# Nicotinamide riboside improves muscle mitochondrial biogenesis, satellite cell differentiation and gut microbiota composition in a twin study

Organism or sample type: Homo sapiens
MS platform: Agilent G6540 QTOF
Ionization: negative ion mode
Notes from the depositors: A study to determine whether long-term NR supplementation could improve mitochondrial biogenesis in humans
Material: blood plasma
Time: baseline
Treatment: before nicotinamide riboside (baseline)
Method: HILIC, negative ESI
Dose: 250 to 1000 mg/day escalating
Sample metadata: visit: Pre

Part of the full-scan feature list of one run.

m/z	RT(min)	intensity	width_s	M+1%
259.001	5.36	1.3e3	24	-
89.024	5.37	6.1e3	15	-
264.073	5.37	2.9e3	14	-
390.999	5.39	1.4e3	26	-
118.993	5.39	1.3e3	9	-
144.992	5.41	2.8e3	20	-
162.983	5.41	2.4e3	20	-
408.992	5.41	1.3e3	21	-
268.987	5.42	1.3e3	24	-
394.986	5.42	1.3e3	9	-
366.109	5.43	1.8e3	13	-
1033.989	5.43	1.4e3	21	-
119.035	5.44	4.2e3	14	-
59.014	5.44	1.9e3	12	-
61.988	5.44	1.3e3	5	-
113.989	5.45	1.5e3	20	-
124.007	5.51	6.1e3	4	-
271.005	5.51	2.6e3	2	-
565.000	5.51	1.8e3	3	-
259.982	5.51	1.3e3	3	-
191.994	5.52	1.3e3	3	-
358.995	5.58	1.5e3	55	-
180.974	5.63	2.0e3	3	-
384.937	5.63	1.4e3	2	-
316.949	5.63	1.4e3	3	-
452.925	5.63	1.4e3	2	-
390.998	5.79	1.4e3	18	-
244.988	5.90	1.4e3	21	-
118.051	5.94	2.3e3	3	-
170.991	6.06	1.9e3	6	-
264.993	6.24	1.5e3	31	-
313.113	6.26	4.6e3	3	-
213.049	6.26	2.1e3	4	-
244.988	6.26	1.3e3	6	-
145.062	6.27	2.9e4	3	7
343.996	6.40	2.7e4	7	16
231.932	6.40	3.7e3	20	-
690.005	6.40	2.8e3	7	-
1036.014	6.40	1.6e3	6	-
691.012	6.41	5.9e3	7	30
1037.021	6.41	3.1e3	6	61
689.006	6.41	2.0e3	9	-
341.999	6.41	1.9e3	7	-
1035.015	6.41	1.3e3	6	-
1059.006	6.42	1.8e3	10	49
244.988	6.42	1.3e3	46	-
712.995	6.44	2.4e3	11	37
138.985	6.45	3.7e3	10	-
366.988	6.48	1.6e3	21	-
174.088	6.51	1.5e3	3	-
294.984	6.78	1.3e3	10	-
276.992	6.92	1.4e3	18	-
154.062	6.95	4.7e3	4	11
162.983	6.96	1.5e3	6	-
173.104	7.11	1.9e3	4	-
276.992	7.27	1.3e3	17	-
158.979	7.56	1.5e3	6	-
276.992	7.66	1.7e3	12	-
347.003	7.66	1.7e3	4	-
244.986	7.77	1.5e3	9	-
96.960	7.91	7.9e3	4	-
216.910	7.91	2.3e3	4	-
194.928	7.92	2.1e4	3	-
196.924	7.92	2.5e3	2	-
264.992	7.94	1.3e3	36	-
144.992	7.99	1.5e3	7	-
434.873	8.11	1.7e3	5	-
304.915	8.12	3.0e3	6	-
174.956	8.14	2.7e3	14	-
264.994	8.34	1.4e3	7	-
338.993	8.72	1.3e3	13	-
374.990	9.32	1.3e3	15	-
300.994	9.68	1.3e3	8	-
244.987	9.88	1.4e3	25	-
374.991	9.91	1.3e3	27	-
244.987	10.57	2.0e3	45	-
180.974	10.61	1.3e3	13	-
194.989	10.68	2.2e3	41	-
944.943	10.71	2.2e3	5	-
994.941	10.76	2.3e3	6	23
400.993	10.90	1.3e3	24	-
358.997	10.97	1.5e3	14	-
432.994	10.98	1.5e3	15	-
504.999	10.98	1.3e3	15	-
368.987	10.99	1.4e3	13	-
454.992	11.00	1.3e3	6	-
350.994	11.02	1.4e3	17	-
462.997	11.03	1.3e3	11	-
464.997	11.06	1.5e3	21	-
554.999	11.06	1.4e3	31	-
260.999	11.08	1.3e3	6	-
566.996	11.08	1.3e3	18	-
498.997	11.09	1.5e3	31	-
466.998	11.09	1.3e3	26	-
400.992	11.10	1.3e3	13	-
274.993	11.10	1.3e3	26	-
528.996	11.11	1.4e3	24	-
582.996	11.11	1.3e3	46	-
548.999	11.12	1.4e3	43	-
502.996	11.12	1.4e3	37	-
455.000	11.12	1.3e3	17	-
423.000	11.14	1.6e3	31	-
368.991	11.14	1.4e3	9	-
669.001	11.14	1.4e3	38	-
562.999	11.14	1.4e3	57	-
360.994	11.15	1.5e3	31	-
294.985	11.16	1.8e3	49	-
344.985	11.16	1.7e3	47	-
450.993	11.16	1.4e3	12	-
324.993	11.16	1.3e3	36	-
598.998	11.16	1.3e3	29	-
446.995	11.18	1.3e3	11	-
522.998	11.19	1.4e3	52	-
430.998	11.19	1.4e3	9	-
424.992	11.19	1.3e3	20	-
643.000	11.21	1.4e3	4	-
386.991	11.21	1.4e3	19	-
544.995	11.21	1.3e3	31	-
577.000	11.21	1.3e3	26	-
444.992	11.22	1.4e3	18	-
466.992	11.23	1.5e3	4	-
280.986	11.23	1.5e3	19	-
452.995	11.23	1.4e3	37	-
420.995	11.23	1.3e3	61	-
504.996	11.24	1.5e3	12	-
418.992	11.25	1.7e3	15	-
259.000	11.25	1.5e3	48	-
622.997	11.25	1.5e3	40	-
250.995	11.25	1.4e3	9	-
518.999	11.26	1.3e3	24	-
322.995	11.26	1.3e3	43	-
318.985	11.27	1.5e3	29	-
476.992	11.27	1.3e3	12	-
400.996	11.28	1.3e3	8	-
547.001	11.30	1.5e3	13	-
432.997	11.30	1.4e3	26	-
340.995	11.30	1.4e3	7	-
456.994	11.30	1.3e3	21	-
226.994	11.31	1.4e3	37	-
464.998	11.32	1.5e3	12	-
436.996	11.32	1.4e3	17	-
484.995	11.33	1.4e3	49	-
468.994	11.35	1.5e3	54	-
384.996	11.35	1.3e3	8	-
428.997	11.37	1.4e3	15	-
456.994	11.37	1.4e3	31	-
534.998	11.37	1.3e3	83	-
486.999	11.38	1.3e3	29	-
244.987	11.39	2.2e3	64	-
300.994	11.39	1.4e3	39	-
230.987	11.39	1.4e3	9	-
747.004	11.39	1.3e3	13	-
368.990	11.40	1.4e3	17	-
336.991	11.41	1.4e3	23	-
516.993	11.41	1.4e3	7	-
462.999	11.41	1.3e3	9	-
396.992	11.42	1.5e3	47	-
584.999	11.42	1.3e3	9	-
418.996	11.43	1.3e3	11	-
426.989	11.44	1.3e3	19	-
374.992	11.46	1.8e3	40	-
466.997	11.46	1.5e3	47	-
434.995	11.46	1.4e3	24	-
497.000	11.46	1.3e3	9	-
372.997	11.47	1.3e3	17	-
634.997	11.47	1.3e3	41	-
558.988	11.48	1.3e3	12	-
537.000	11.49	1.3e3	65	-
450.993	11.51	1.6e3	54	-
408.996	11.51	1.5e3	5	-
432.995	11.52	1.6e3	33	-
418.994	11.52	1.5e3	31	-
490.996	11.52	1.5e3	15	-
514.995	11.52	1.4e3	15	-
386.993	11.52	1.3e3	26	-
442.993	11.53	1.5e3	23	-
400.994	11.53	1.4e3	10	-
360.992	11.53	1.4e3	10	-
446.996	11.53	1.4e3	24	-
356.996	11.54	2.0e3	18	-
540.996	11.54	1.5e3	67	-
574.999	11.54	1.4e3	36	-
366.995	11.55	1.3e3	21	-
480.993	11.56	1.6e3	34	-
444.995	11.56	1.3e3	8	-
410.995	11.56	1.3e3	21	-
416.996	11.57	1.4e3	28	-
474.998	11.58	1.5e3	13	-
340.997	11.58	1.5e3	23	-
482.994	11.58	1.4e3	7	-
600.996	11.58	1.3e3	9	-
645.000	11.58	1.3e3	34	-
374.990	11.59	1.7e3	12	-
316.989	11.60	1.6e3	6	-
390.998	11.60	1.6e3	52	-
402.996	11.60	1.4e3	46	-
398.995	11.60	1.3e3	10	-
374.992	11.61	1.6e3	15	-
318.987	11.62	2.0e3	27	-
392.991	11.62	1.4e3	44	-
635.000	11.63	1.3e3	43	-
506.991	11.63	1.3e3	13	-
566.999	11.65	1.3e3	17	-
415.002	11.66	1.5e3	9	-
344.989	11.67	1.3e3	4	-
306.997	11.69	1.4e3	30	-
515.001	11.69	1.3e3	6	-
316.989	11.70	1.4e3	10	-
360.997	11.71	1.4e3	6	-
368.992	11.71	1.4e3	26	-
526.995	11.71	1.3e3	7	-
568.999	11.72	1.3e3	49	-
406.995	11.73	1.5e3	57	-
384.991	11.73	1.4e3	6	-
416.997	11.75	1.7e3	39	-
372.998	11.75	1.4e3	28	-
505.000	11.75	1.3e3	30	-
438.997	11.76	1.4e3	55	-
564.998	11.76	1.3e3	53	-
618.999	11.76	1.3e3	59	-
314.990	11.77	1.9e3	81	-
318.985	11.77	1.5e3	32	-
604.998	11.77	1.3e3	64	-
483.000	11.77	1.3e3	9	-
388.994	11.79	1.5e3	9	-
300.994	11.79	1.3e3	9	-
508.995	11.80	1.4e3	64	-
470.996	11.80	1.3e3	65	-
602.998	11.82	1.3e3	86	-
518.999	11.83	1.3e3	8	-
827.005	11.85	1.3e3	17	-
412.996	11.86	1.6e3	34	-
322.993	11.86	1.4e3	15	-
344.987	11.87	1.4e3	27	-
480.997	11.87	1.3e3	32	-
436.999	11.87	1.3e3	11	-
382.996	11.88	1.4e3	67	-
404.999	11.89	1.3e3	15	-
472.998	11.90	1.7e3	73	-
661.006	11.90	1.3e3	11	-
332.998	11.90	1.3e3	61	-
454.997	11.92	1.7e3	55	-
444.996	11.92	1.5e3	25	-
294.984	11.93	1.5e3	5	-
566.998	11.93	1.5e3	30	-
599.000	11.94	1.4e3	40	-
711.001	11.94	1.4e3	39	-
402.996	11.94	1.3e3	23	-
306.992	11.96	1.3e3	5	-
246.997	11.96	1.3e3	4	-
336.991	11.97	1.6e3	54	-
488.998	11.97	1.3e3	6	-
318.990	11.98	1.6e3	11	-
340.996	11.99	1.9e3	10	-
522.995	12.00	1.4e3	21	-
456.995	12.01	1.3e3	35	-
306.997	12.03	1.3e3	4	-
625.000	12.06	1.4e3	29	-
374.992	12.07	1.9e3	19	-
677.006	12.07	1.3e3	16	-
434.996	12.08	1.6e3	42	-
482.996	12.08	1.3e3	5	-
574.996	12.08	1.3e3	38	-
528.998	12.09	1.4e3	19	-
530.998	12.12	1.4e3	52	-
418.996	12.13	1.6e3	4	-
793.005	12.13	1.3e3	12	-
572.997	12.14	1.3e3	43	-
374.995	12.15	1.6e3	5	-
408.996	12.15	1.4e3	10	-
294.986	12.16	1.8e3	29	-
256.988	12.16	1.4e3	13	-
523.001	12.17	1.4e3	16	-
342.991	12.18	1.5e3	4	-
372.996	12.20	1.4e3	7	-
518.995	12.22	1.4e3	28	-
398.990	12.22	1.3e3	4	-
550.993	12.23	1.4e3	12	-
404.997	12.23	1.3e3	13	-
402.998	12.23	1.3e3	10	-
516.998	12.24	1.5e3	90	-
322.995	12.24	1.4e3	12	-
473.001	12.25	1.4e3	6	-
648.999	12.25	1.3e3	51	-
562.993	12.26	1.4e3	13	-
504.999	12.28	1.5e3	26	-
514.997	12.28	1.3e3	37	-
262.994	12.29	1.5e3	24	-
468.996	12.29	1.4e3	19	-
422.996	12.30	1.3e3	15	-
348.995	12.31	1.3e3	68	-
494.992	12.33	1.4e3	11	-
344.986	12.34	1.7e3	8	-
314.994	12.35	1.6e3	6	-
500.995	12.36	1.4e3	92	-
374.996	12.37	1.7e3	7	-
306.999	12.37	1.3e3	5	-
416.999	12.39	1.4e3	3	-
679.003	12.39	1.3e3	7	-
